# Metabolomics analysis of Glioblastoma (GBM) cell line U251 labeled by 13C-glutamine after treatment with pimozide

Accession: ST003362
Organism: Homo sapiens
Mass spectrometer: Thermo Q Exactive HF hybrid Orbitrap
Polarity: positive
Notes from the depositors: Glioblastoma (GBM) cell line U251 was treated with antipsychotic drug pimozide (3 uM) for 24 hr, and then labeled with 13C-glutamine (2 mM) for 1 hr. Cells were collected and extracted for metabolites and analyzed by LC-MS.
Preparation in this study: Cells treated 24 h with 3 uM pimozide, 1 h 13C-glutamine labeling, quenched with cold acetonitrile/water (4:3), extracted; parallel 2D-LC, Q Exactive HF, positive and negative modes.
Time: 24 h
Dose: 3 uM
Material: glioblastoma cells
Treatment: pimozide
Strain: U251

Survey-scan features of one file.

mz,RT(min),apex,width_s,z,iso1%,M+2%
237.110,14.20,1.8e5,6,-,-,-
232.154,14.20,2.8e5,6,-,-,-
295.151,14.21,3.4e5,4,1,15,-
213.146,14.25,4.9e5,4,-,-,-
80.948,14.25,2.5e5,3,-,-,-
69.070,14.25,2.1e5,4,-,-,-
608.385,14.28,3.8e5,3,1,27,7
288.180,14.28,2.0e5,4,1,17,-
80.948,14.30,2.4e5,2,-,-,-
204.105,14.34,1.1e6,4,1,10,4
80.948,14.35,2.6e5,4,-,-,-
80.948,14.42,2.7e5,3,-,-,-
107.049,14.42,1.5e5,4,-,-,-
223.132,14.43,1.5e5,5,-,-,-
80.948,14.47,2.6e5,3,-,-,-
80.948,14.51,2.6e5,2,-,-,-
179.063,14.55,4.6e5,8,-,-,-
335.222,14.55,2.6e5,2,-,-,-
652.410,14.55,2.6e5,3,1,32,9
185.117,14.55,2.3e5,8,-,-,-
167.106,14.56,5.0e5,8,1,11,-
288.180,14.56,2.6e5,9,-,-,-
249.169,14.56,2.2e5,11,-,-,-
202.143,14.56,4.3e5,7,-,-,-
69.045,14.56,2.9e5,77,-,-,-
504.301,14.57,1.7e5,3,1,27,-
295.151,14.57,1.8e5,8,-,-,-
260.149,14.60,2.3e5,8,1,17,-
142.122,14.60,1.7e5,16,-,-,-
272.149,14.61,4.4e5,7,-,-,-
80.948,14.61,2.8e5,7,-,-,-
268.211,14.62,2.5e5,5,-,-,-
248.149,14.62,1.6e5,4,-,-,-
252.188,14.62,1.0e6,7,-,-,-
258.169,14.62,1.9e5,6,-,-,-
255.062,14.62,1.5e5,4,-,-,-
173.080,14.62,4.8e5,4,1,11,-
74.060,14.63,3.4e5,83,-,-,-
285.130,14.63,2.4e5,5,-,-,-
273.167,14.63,5.7e5,6,-,-,-
74.096,14.63,2.7e5,111,-,-,-
225.110,14.64,2.1e5,7,-,-,-
230.117,14.66,1.6e5,5,-,-,-
229.143,14.68,3.2e5,9,-,-,-
211.132,14.68,7.5e5,9,1,14,-
251.126,14.68,2.3e5,9,1,14,-
313.161,14.68,2.1e5,5,-,-,-
147.117,14.68,1.6e5,9,-,-,-
246.169,14.68,7.1e5,9,1,13,-
377.232,14.68,3.2e5,2,2,40,-
80.948,14.68,2.6e5,2,-,-,-
271.115,14.72,5.3e5,6,1,14,-
80.948,14.72,2.7e5,3,-,-,-
249.144,14.74,2.5e5,9,-,-,-
80.948,14.75,2.7e5,2,-,-,-
272.149,14.78,5.4e5,6,1,14,-
221.138,14.78,4.0e5,5,1,9,-
224.126,14.79,5.7e5,4,1,12,-
184.133,14.79,5.3e5,3,1,11,-
202.143,14.79,3.7e5,4,-,-,-
238.164,14.79,2.9e5,5,-,-,-
357.235,14.79,7.2e5,3,2,35,-
166.086,14.81,2.2e5,10,1,10,-
173.071,14.82,2.2e5,3,-,-,-
80.948,14.82,2.7e5,2,-,-,-
262.165,14.87,2.1e5,5,1,16,-
285.130,14.87,4.1e5,4,-,-,-
245.138,14.87,1.6e5,4,-,-,-
218.138,14.88,2.7e5,6,1,11,-
139.075,14.88,2.7e5,8,1,9,-
199.096,14.90,2.0e5,7,-,-,-
399.245,14.91,4.2e5,2,2,40,-
575.285,14.91,3.5e5,3,1,30,10
80.948,14.93,2.7e5,8,-,-,-
80.948,14.98,2.6e5,1,-,-,-
286.164,14.98,2.7e5,7,1,16,-
198.127,14.99,4.8e5,10,1,20,-
125.096,14.99,1.8e5,13,-,-,-
167.106,15.01,3.8e5,14,-,-,-
379.248,15.02,8.6e5,3,2,40,-
269.137,15.04,3.8e5,6,-,-,-
80.948,15.08,2.6e5,6,-,-,-
80.948,15.10,2.6e5,210,-,-,-
223.130,15.10,2.1e5,5,-,-,-
421.259,15.12,3.8e5,3,2,39,-
61.028,15.13,3.2e5,13,-,-,-
227.127,15.13,2.3e5,6,1,12,-
355.062,15.18,4.4e5,10,-,-,-
61.028,15.19,3.2e5,10,-,-,-
185.115,15.19,7.9e5,5,-,-,-
107.070,15.19,5.8e5,5,-,-,-
89.060,15.19,2.8e5,5,-,-,-
279.120,15.20,3.7e5,5,1,16,-
288.180,15.21,2.2e5,6,-,-,-
313.161,15.22,2.8e5,5,1,18,-
401.261,15.23,6.6e5,2,2,40,-
272.041,15.28,7.3e5,3,1,12,9
294.022,15.29,4.5e5,4,1,13,9
345.151,15.30,4.6e5,7,-,-,-
261.073,15.30,2.6e5,5,1,13,-
714.888,15.30,1.6e5,3,-,-,-
779.967,15.30,1.6e5,4,-,-,-
857.462,15.30,3.7e5,3,-,-,-
248.112,15.31,2.5e5,6,-,-,-
266.123,15.31,1.9e5,6,-,-,-
779.603,15.31,5.0e5,4,-,-,-
779.330,15.31,2.7e5,4,-,-,-
769.054,15.31,2.5e5,3,-,-,-
845.958,15.31,2.1e5,3,-,-,-
779.512,15.31,4.5e5,4,-,-,-
857.362,15.31,3.8e5,3,-,-,-
857.563,15.31,3.7e5,3,-,-,-
779.876,15.31,2.0e5,3,-,-,-
769.144,15.32,2.7e5,3,-,-,-
714.721,15.32,2.7e5,4,-,-,-
242.138,15.32,1.7e5,12,-,-,-
257.042,15.32,6.1e5,6,1,12,8
857.262,15.32,3.5e5,3,2,59,-
443.272,15.32,3.3e5,2,2,48,-
769.235,15.32,2.5e5,4,-,-,-
769.326,15.32,2.4e5,3,-,-,-
846.057,15.32,2.0e5,4,-,-,-
857.161,15.32,1.9e5,4,2,139,-
779.421,15.32,4.7e5,4,-,-,-
779.785,15.32,3.4e5,3,-,-,-
714.554,15.32,2.6e5,2,-,-,-
845.857,15.33,2.0e5,1,-,-,-
769.417,15.33,1.6e5,3,-,-,-
846.158,15.33,1.5e5,3,-,-,-
238.117,15.33,4.8e5,4,-,-,-
779.694,15.33,4.4e5,3,-,-,-
714.805,15.33,3.1e5,3,-,-,-
714.638,15.33,2.9e5,3,-,-,-
705.218,15.33,1.7e5,3,-,-,-
768.963,15.33,1.6e5,2,-,-,-
219.086,15.33,4.6e5,4,-,-,-
74.096,15.33,2.7e5,10,-,-,-
243.087,15.34,4.8e5,3,1,13,-
265.069,15.34,4.0e5,3,1,15,-
219.137,15.34,2.9e5,4,1,16,-
197.117,15.34,1.6e5,5,-,-,-
279.120,15.36,3.7e5,7,1,17,-
244.154,15.37,5.4e5,12,1,16,-
256.154,15.39,1.9e5,6,1,15,-
540.303,15.41,1.6e5,2,2,60,-
423.274,15.42,4.2e5,2,2,49,-
304.175,15.42,1.5e5,6,1,18,-
465.285,15.47,2.6e5,2,2,49,-
69.045,15.53,2.8e5,9,-,-,-
445.287,15.55,2.7e5,2,2,41,-
195.099,15.57,4.8e5,4,1,10,-
252.180,15.58,5.5e5,7,1,12,-
257.136,15.58,3.6e5,7,-,-,-
101.060,15.58,8.6e5,7,1,6,-
271.115,15.58,2.0e5,9,1,15,-
487.298,15.59,1.8e5,2,2,52,-
258.169,15.59,3.8e5,3,1,13,-
229.143,15.59,3.1e5,9,-,-,-
280.151,15.59,2.8e5,2,1,14,-
251.125,15.59,6.4e5,9,1,13,-
246.170,15.60,9.9e5,8,-,-,-
267.120,15.63,2.5e5,8,-,-,-
262.165,15.63,3.0e5,6,1,14,-
467.300,15.65,1.7e5,2,2,45,-
246.133,15.68,1.0e6,5,1,13,-
229.107,15.68,4.0e5,5,1,12,-
256.154,15.68,3.9e5,4,-,-,-
228.122,15.68,1.7e5,6,-,-,-
169.086,15.69,4.1e5,9,1,10,-
239.127,15.69,3.8e5,5,1,13,-
181.086,15.69,2.8e5,4,-,-,-
211.096,15.69,2.6e5,6,1,14,-
109.065,15.69,1.8e5,7,-,-,-
260.185,15.70,1.6e5,5,-,-,-
343.172,15.70,1.6e5,9,1,17,-
130.159,15.71,8.3e5,20,-,-,-
288.180,15.71,1.9e5,8,-,-,-
255.120,15.72,2.0e5,4,1,13,-
329.156,15.73,5.0e5,5,1,16,-
290.142,15.77,5.5e5,3,1,16,-
267.157,15.78,2.1e5,6,1,14,-
224.185,15.80,1.9e5,3,-,-,-
250.164,15.80,3.6e5,7,1,14,-
207.159,15.81,3.8e5,3,1,10,-
237.148,15.82,3.4e5,4,1,13,-
325.161,15.84,2.5e5,9,-,-,-
264.144,15.85,2.0e5,7,-,-,-
255.159,15.85,1.6e5,7,-,-,-
69.045,15.87,2.8e5,21,-,-,-
253.141,15.87,3.3e5,5,1,13,-
213.148,15.88,1.9e5,5,-,-,-
332.170,15.88,1.6e5,4,1,17,-
249.109,15.89,2.3e5,7,1,16,-
227.127,15.89,5.7e5,4,1,12,-
74.096,15.90,2.7e5,38,-,-,-
258.169,15.91,2.2e5,5,1,14,-
153.091,15.91,1.5e5,36,-,-,-
202.143,15.92,1.7e5,16,-,-,-
218.120,15.92,6.3e5,3,1,12,5
299.146,15.95,2.1e5,3,1,20,-
74.060,15.97,2.8e5,2,-,-,-
170.154,15.97,2.0e5,2,1,10,-
244.154,15.98,5.7e5,10,1,13,-
99.080,15.98,1.7e5,6,-,-,-
239.126,15.98,8.0e5,4,-,-,-
211.132,15.99,2.7e5,6,-,-,-
310.230,15.99,1.7e5,7,-,-,-
276.180,16.00,1.7e5,9,1,18,-
232.154,16.00,4.9e5,3,1,12,-
254.136,16.00,2.5e5,3,-,-,-
309.226,16.03,1.1e6,7,-,-,-
326.253,16.03,6.0e5,7,-,-,-
74.096,16.03,2.6e5,5,-,-,-
259.153,16.03,1.5e5,3,-,-,-
299.146,16.04,5.7e5,3,1,16,-
231.133,16.05,3.1e5,3,1,11,-
149.059,16.08,2.8e5,3,1,9,-
211.096,16.08,1.8e5,3,-,-,-
233.078,16.09,6.5e5,3,1,13,-
331.205,16.09,4.9e5,3,1,27,-
179.106,16.13,2.3e5,9,1,12,-
123.099,16.13,1.8e5,25,-,-,-
403.193,16.16,1.5e5,14,1,23,-
197.117,16.17,8.6e5,4,1,12,-
310.017,16.17,7.9e5,3,1,13,8
288.035,16.17,7.2e5,3,1,13,9
236.164,16.17,2.9e5,4,1,17,-
139.075,16.17,2.4e5,5,-,-,-
273.169,16.20,2.1e5,4,-,-,-
209.117,16.20,1.6e5,5,-,-,-
295.151,16.20,2.8e5,5,-,-,-
290.196,16.20,2.1e5,6,-,-,-
232.154,16.23,1.7e5,4,-,-,-
343.172,16.24,1.9e5,4,1,20,-
181.122,16.24,5.1e5,7,-,-,-
281.136,16.24,2.1e5,7,-,-,-
215.126,16.24,9.2e5,6,1,8,-
311.182,16.24,1.8e5,4,1,19,-
243.206,16.26,3.4e5,2,1,17,-
265.188,16.26,2.2e5,1,-,-,-
341.156,16.26,1.8e5,10,-,-,-
216.159,16.29,5.9e5,6,1,12,-
237.109,16.29,1.7e5,7,-,-,-
199.133,16.29,3.5e5,9,1,11,-
776.415,16.31,2.4e5,2,2,95,-
254.175,16.32,1.1e6,2,1,15,-
258.169,16.32,1.6e5,4,-,-,-
144.174,16.34,2.6e5,8,-,-,-
273.169,16.35,1.6e5,4,-,-,-
97.065,16.40,5.5e5,6,1,7,-
232.154,16.40,6.0e5,4,-,-,-
230.154,16.41,2.1e5,6,1,22,-
343.135,16.42,1.9e5,5,-,-,-
211.133,16.44,3.6e5,7,-,-,-
320.206,16.44,2.5e5,5,1,17,-
226.143,16.44,1.5e5,4,-,-,-
144.138,16.44,2.6e5,6,-,-,-
318.190,16.45,6.4e5,3,1,17,-
256.154,16.46,1.1e6,7,1,14,-
223.132,16.46,1.7e5,4,-,-,-
228.138,16.47,1.2e6,6,-,-,-
229.142,16.49,2.5e5,8,-,-,-
218.138,16.50,1.6e5,4,-,-,-
246.170,16.50,2.3e5,4,1,11,-
270.169,16.51,6.9e5,4,1,15,-
241.203,16.51,2.1e5,17,2,35,-
113.096,16.52,3.3e5,3,1,8,-
253.143,16.54,4.8e5,5,1,16,-
242.175,16.54,1.7e5,2,-,-,-
313.162,16.55,2.0e5,4,1,21,-
209.117,16.55,2.1e5,5,-,-,-
141.091,16.56,2.1e5,4,-,-,-
318.190,16.56,7.8e5,5,1,18,-
323.146,16.56,3.4e5,7,1,17,-
260.149,16.58,2.3e5,6,-,-,-
200.164,16.63,3.3e5,6,1,13,-
255.159,16.63,3.4e5,4,-,-,-
155.106,16.63,2.6e5,6,-,-,-
222.146,16.63,1.5e5,7,-,-,-
113.059,16.63,2.8e5,8,-,-,-
304.157,16.63,2.1e5,4,1,19,-
247.154,16.63,5.8e5,6,1,9,-
269.136,16.63,2.2e5,21,1,13,-
264.180,16.63,2.9e5,5,-,-,-
169.086,16.66,3.6e5,8,-,-,-
244.154,16.66,3.0e5,4,1,14,-
184.206,16.66,2.1e5,9,-,-,-
369.187,16.66,1.8e5,14,-,-,-
239.164,16.66,1.7e5,6,-,-,-
163.111,16.67,7.6e5,3,1,12,-
245.126,16.67,3.8e5,3,-,-,-
246.169,16.67,2.4e5,5,-,-,-
223.144,16.67,2.4e5,2,1,15,-
283.151,16.68,2.5e5,7,-,-,-
371.046,16.69,7.5e5,4,-,-,-
144.138,16.69,1.1e6,3,1,8,-
318.190,16.72,5.4e5,5,-,-,-
311.182,16.72,2.6e5,13,1,18,-
415.072,16.73,2.4e5,4,-,-,-
232.136,16.73,8.3e5,6,1,13,5
214.107,16.74,4.2e5,3,1,10,-
167.106,16.74,3.3e5,4,1,11,-
121.101,16.74,2.6e5,5,-,-,-
310.222,16.76,7.1e5,5,1,16,-
293.195,16.77,8.4e5,5,1,14,-
238.177,16.77,1.7e5,2,-,-,-
729.396,16.77,1.5e5,2,3,136,-
216.195,16.78,3.4e5,2,1,18,-
250.128,16.78,2.9e5,3,-,-,-
384.295,16.79,3.9e5,6,1,22,-
153.127,16.79,1.8e5,3,-,-,-
315.177,16.79,1.6e5,6,-,-,-
74.060,16.83,3.1e5,70,-,-,-
192.175,16.83,1.8e5,13,-,-,-
241.143,16.83,2.5e5,5,-,-,-
211.133,16.85,7.1e5,7,1,13,-
228.159,16.86,8.8e5,6,1,14,-
193.122,16.86,3.5e5,4,1,9,-
284.149,16.86,2.4e5,5,-,-,-
306.190,16.89,2.6e5,7,-,-,-
225.148,16.89,2.5e5,4,1,11,-
209.117,16.90,1.7e5,5,-,-,-
272.149,16.91,4.4e5,3,1,13,-
249.109,16.91,2.3e5,3,1,14,-
169.086,16.92,4.3e5,4,1,11,-
288.180,16.93,6.0e5,7,1,16,-
385.062,16.95,2.3e5,6,-,-,-
213.148,16.96,6.1e5,5,-,-,-
311.146,16.96,2.7e5,16,-,-,-
293.172,16.96,2.3e5,4,1,15,-
272.185,16.97,1.9e5,6,1,18,-
232.154,16.97,1.5e5,5,-,-,-
183.101,17.00,6.5e5,3,1,11,-
263.125,17.00,3.5e5,2,1,13,-
145.122,17.00,2.6e5,2,1,10,-
61.028,17.00,3.8e5,17,-,-,-
241.177,17.00,6.7e5,2,1,13,-
127.111,17.00,3.8e5,2,1,10,-
295.151,17.01,3.2e5,6,-,-,-
308.206,17.02,1.6e5,6,-,-,-
179.106,17.02,2.2e5,4,1,13,-
223.132,17.02,4.1e5,3,1,7,-
256.154,17.02,8.0e5,3,1,15,-
239.127,17.03,3.1e5,4,1,16,-
144.138,17.05,1.8e5,4,-,-,-
158.154,17.06,2.5e5,4,1,11,-
290.196,17.06,1.5e5,4,1,18,-
286.164,17.07,2.0e5,7,-,-,-
209.117,17.08,2.8e5,4,1,11,-
237.148,17.09,2.5e5,6,1,13,-
316.175,17.09,2.0e5,8,1,21,-
318.172,17.09,2.8e5,5,1,19,-
311.182,17.13,2.5e5,3,-,-,-
186.221,17.13,1.8e5,9,-,-,-
247.128,17.14,2.1e5,3,1,11,-
69.045,17.14,3.4e5,99,-,-,-
198.185,17.14,3.9e5,2,1,10,-
275.232,17.14,2.1e5,2,1,20,-
282.146,17.15,5.2e5,2,-,-,-
180.174,17.15,2.7e5,2,-,-,-
509.355,17.15,1.9e5,1,1,28,-
74.096,17.15,3.1e5,67,-,-,-
200.164,17.15,2.0e5,4,-,-,-
177.127,17.18,2.5e5,6,1,13,-
149.132,17.18,2.0e5,6,-,-,-
178.159,17.18,1.6e5,10,-,-,-
235.130,17.18,3.6e5,6,1,12,-
137.096,17.18,2.9e5,7,-,-,-
318.190,17.18,2.2e5,10,1,20,-
323.146,17.18,2.0e5,6,1,19,-
216.159,17.18,1.9e5,3,-,-,-
334.185,17.19,2.4e5,6,-,-,-
339.140,17.19,2.0e5,7,1,17,-
274.201,17.20,1.6e5,5,-,-,-
279.157,17.21,2.5e5,7,1,17,-
74.060,17.21,3.3e5,165,-,-,-
277.141,17.23,3.2e5,3,1,14,-
246.169,17.23,1.7e5,7,-,-,-
260.185,17.26,4.0e5,8,1,16,-
271.202,17.27,7.1e5,2,1,17,4
254.174,17.27,5.4e5,4,1,16,-
276.157,17.27,1.6e5,3,1,20,-
200.164,17.27,3.9e5,3,1,12,-
321.166,17.29,1.6e5,8,-,-,-
299.184,17.29,1.6e5,5,-,-,-
232.190,17.29,2.5e5,3,1,14,-
339.140,17.31,1.5e5,3,1,15,-
214.180,17.31,5.6e5,6,1,14,-
236.162,17.31,3.3e5,6,-,-,-
334.185,17.31,2.2e5,3,-,-,-
228.159,17.31,5.0e5,3,1,16,-
193.122,17.31,1.6e5,9,-,-,-
248.148,17.33,1.7e5,5,-,-,-
261.109,17.34,1.8e5,3,-,-,-
209.153,17.35,1.8e5,7,-,-,-
243.159,17.35,1.6e5,11,-,-,-
265.141,17.36,2.1e5,12,1,14,-
101.060,17.38,1.7e5,7,-,-,-
280.175,17.39,5.1e5,4,-,-,-
353.193,17.40,1.8e5,4,-,-,-
